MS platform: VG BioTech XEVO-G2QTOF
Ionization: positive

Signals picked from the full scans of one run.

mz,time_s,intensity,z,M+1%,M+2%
657.520,700,1.3e2,-,-,-
810.523,700,1.3e2,-,-,-
170.094,700,2.0e2,-,-,-
354.411,700,1.4e2,-,-,-
189.961,701,2.6e2,-,-,-
656.534,701,1.6e2,-,-,-
231.096,701,1.4e2,-,-,-
363.166,701,1.2e2,-,-,-
254.152,701,4.0e2,-,-,-
202.186,701,2.2e2,-,-,-
369.208,701,1.5e2,-,-,-
399.188,701,1.5e2,-,-,-
567.151,701,1.1e2,-,-,-
200.129,702,1.4e2,-,-,-
240.158,703,4.0e2,-,-,-
207.156,703,1.8e2,-,-,-
337.213,703,1.8e2,-,-,-
279.092,703,1.8e2,-,-,-
353.214,703,1.8e2,-,-,-
425.161,704,2.1e2,-,-,-
187.126,704,1.8e2,-,-,-
383.188,704,1.3e2,-,-,-
158.119,704,2.3e2,-,-,-
225.170,704,2.3e2,-,-,-
458.260,704,2.2e2,-,-,-
251.188,704,1.1e2,-,-,-
364.170,704,1.1e2,-,-,-
545.386,705,2.8e2,-,-,-
427.157,705,1.9e2,-,-,-
102.090,705,1.2e2,-,-,-
111.090,705,1.1e2,-,-,-
425.151,705,2.2e2,-,-,-
351.204,705,1.5e2,-,-,-
235.179,706,2.5e2,-,-,-
345.033,706,1.8e2,-,-,-
429.232,706,1.7e2,-,-,-
112.087,706,1.6e2,-,-,-
231.099,706,2.5e2,-,-,-
235.172,706,1.2e2,-,-,-
170.096,707,1.9e2,-,-,-
102.073,707,1.3e2,-,-,-
353.207,707,3.0e2,-,-,-
399.193,707,2.4e2,-,-,-
122.927,707,2.0e2,-,-,-
234.966,707,1.6e2,-,-,-
231.105,708,1.6e2,-,-,-
425.155,708,2.1e2,-,-,-
139.915,708,1.4e2,-,-,-
297.235,708,1.3e2,-,-,-
337.202,709,1.5e2,-,-,-
273.112,709,1.2e2,-,-,-
381.168,709,2.4e2,-,-,-
234.970,709,1.4e2,-,-,-
240.166,709,1.3e2,-,-,-
415.187,710,1.7e2,-,-,-
336.202,710,1.6e2,-,-,-
377.132,710,1.2e2,-,-,-
353.201,712,2.0e2,-,-,-
369.205,712,1.8e2,-,-,-
189.963,712,1.7e2,-,-,-
207.155,712,1.5e2,-,-,-
143.125,712,1.8e2,-,-,-
100.076,712,1.6e2,-,-,-
254.152,713,3.6e2,-,-,-
413.174,713,1.7e2,-,-,-
813.489,713,1.7e2,-,-,-
266.151,714,3.4e2,-,-,-
132.137,714,2.1e2,-,-,-
548.341,714,1.7e2,-,-,-
228.203,714,1.2e2,-,-,-
353.206,714,2.3e2,-,-,-
207.162,714,2.1e2,-,-,-
352.186,715,1.1e2,-,-,-
925.612,716,3.9e2,1,40,-
354.413,716,2.7e2,-,-,-
505.311,716,1.7e2,-,-,-
337.210,716,1.7e2,-,-,-
235.179,716,1.6e2,-,-,-
548.835,716,1.4e2,-,-,-
515.851,716,1.2e2,-,-,-
881.586,716,3.2e2,-,-,-
838.564,716,1.5e2,-,-,-
235.138,716,1.3e2,-,-,-
537.862,716,1.2e2,-,-,-
526.320,717,4.1e2,2,76,-
351.192,717,3.9e2,-,-,-
240.161,717,3.5e2,-,-,-
881.623,717,2.1e2,-,-,-
926.642,717,1.5e2,-,-,-
353.216,717,1.5e2,-,-,-
969.676,717,1.4e2,-,-,-
103.955,717,1.1e2,-,-,-
146.978,717,3.0e2,-,-,-
236.965,717,2.6e2,-,-,-
351.199,717,2.3e2,-,-,-
254.154,717,2.3e2,-,-,-
136.021,717,1.8e2,-,-,-
482.295,717,1.4e2,-,-,-
191.961,717,1.3e2,-,-,-
198.147,717,1.3e2,-,-,-
637.401,717,1.1e2,-,-,-
102.075,717,1.1e2,-,-,-
504.304,718,4.1e2,2,59,-
837.560,718,3.5e2,-,-,-
882.599,718,2.9e2,1,46,-
926.627,718,2.8e2,-,-,-
231.099,718,2.2e2,-,-,-
525.230,718,2.0e2,-,-,-
242.285,718,1.1e2,-,-,-
184.132,718,1.6e2,-,-,-
279.091,718,1.2e2,-,-,-
1013.688,718,1.1e2,-,-,-
383.189,720,2.0e2,-,-,-
112.085,720,1.5e2,-,-,-
365.168,720,3.2e2,-,-,-
234.960,720,2.8e2,-,-,-
170.095,720,2.7e2,-,-,-
425.153,720,2.2e2,-,-,-
381.173,720,1.7e2,-,-,-
839.578,720,1.2e2,-,-,-
236.145,721,3.1e2,-,-,-
187.129,721,2.5e2,-,-,-
596.508,721,2.3e2,-,-,-
525.223,721,2.0e2,-,-,-
573.418,721,3.0e2,-,-,-
661.454,721,2.7e2,-,-,-
206.883,721,1.3e2,-,-,-
617.441,722,3.8e2,1,55,-
236.138,722,2.3e2,-,-,-
749.506,722,2.7e2,-,-,-
350.179,722,1.1e2,-,-,-
529.398,723,2.0e2,-,-,-
529.381,723,3.1e2,-,-,-
354.408,723,1.7e2,-,-,-
129.065,723,1.6e2,-,-,-
925.609,723,1.5e2,-,-,-
184.980,723,1.3e2,-,-,-
441.335,724,2.8e2,1,45,-
254.148,724,2.5e2,-,-,-
112.018,724,1.5e2,-,-,-
112.088,724,1.4e2,-,-,-
231.094,724,1.4e2,-,-,-
179.064,724,1.2e2,-,-,-
171.149,724,4.1e2,-,-,-
338.341,724,3.3e2,-,-,-
565.153,724,2.5e2,-,-,-
281.251,724,1.4e2,-,-,-
235.182,725,2.6e2,-,-,-
254.157,725,2.5e2,-,-,-
565.144,725,1.5e2,-,-,-
349.183,726,2.7e2,-,-,-
441.262,726,1.4e2,-,-,-
367.171,726,1.4e2,-,-,-
367.199,726,1.9e2,-,-,-
189.960,726,1.6e2,-,-,-
428.988,726,1.2e2,-,-,-
273.111,726,1.1e2,-,-,-
351.197,727,4.0e2,1,32,-
728.185,727,1.8e2,-,-,-
428.383,727,1.7e2,-,-,-
198.151,727,1.3e2,-,-,-
363.153,729,1.8e2,-,-,-
399.185,729,1.6e2,-,-,-
334.046,729,1.2e2,-,-,-
198.147,729,1.1e2,-,-,-
182.191,729,1.1e2,-,-,-
397.182,730,1.3e2,-,-,-
202.178,730,3.1e2,-,-,-
236.966,730,2.9e2,-,-,-
429.238,730,2.3e2,-,-,-
235.138,730,1.4e2,-,-,-
231.098,730,2.0e2,-,-,-
307.164,730,1.1e2,-,-,-
171.149,731,3.7e2,-,-,-
525.229,731,2.0e2,-,-,-
427.381,731,3.4e2,-,-,-
236.957,732,1.9e2,-,-,-
187.125,732,1.8e2,-,-,-
379.155,732,1.3e2,-,-,-
146.975,732,1.2e2,-,-,-
102.090,732,1.2e2,-,-,-
170.095,732,1.9e2,-,-,-
422.308,732,1.5e2,-,-,-
207.156,733,1.3e2,-,-,-
122.921,733,1.2e2,-,-,-
363.157,733,3.3e2,-,-,-
182.187,733,1.8e2,-,-,-
353.211,733,1.3e2,-,-,-
142.100,733,1.1e2,-,-,-
335.209,733,1.7e2,-,-,-
337.214,733,1.6e2,-,-,-
413.173,733,1.6e2,-,-,-
369.201,734,2.2e2,-,-,-
383.184,734,2.0e2,-,-,-
235.177,734,1.2e2,-,-,-
429.002,734,2.7e2,-,-,-
236.144,735,2.8e2,-,-,-
236.961,735,3.6e2,-,-,-
202.184,735,2.0e2,-,-,-
425.156,735,1.9e2,-,-,-
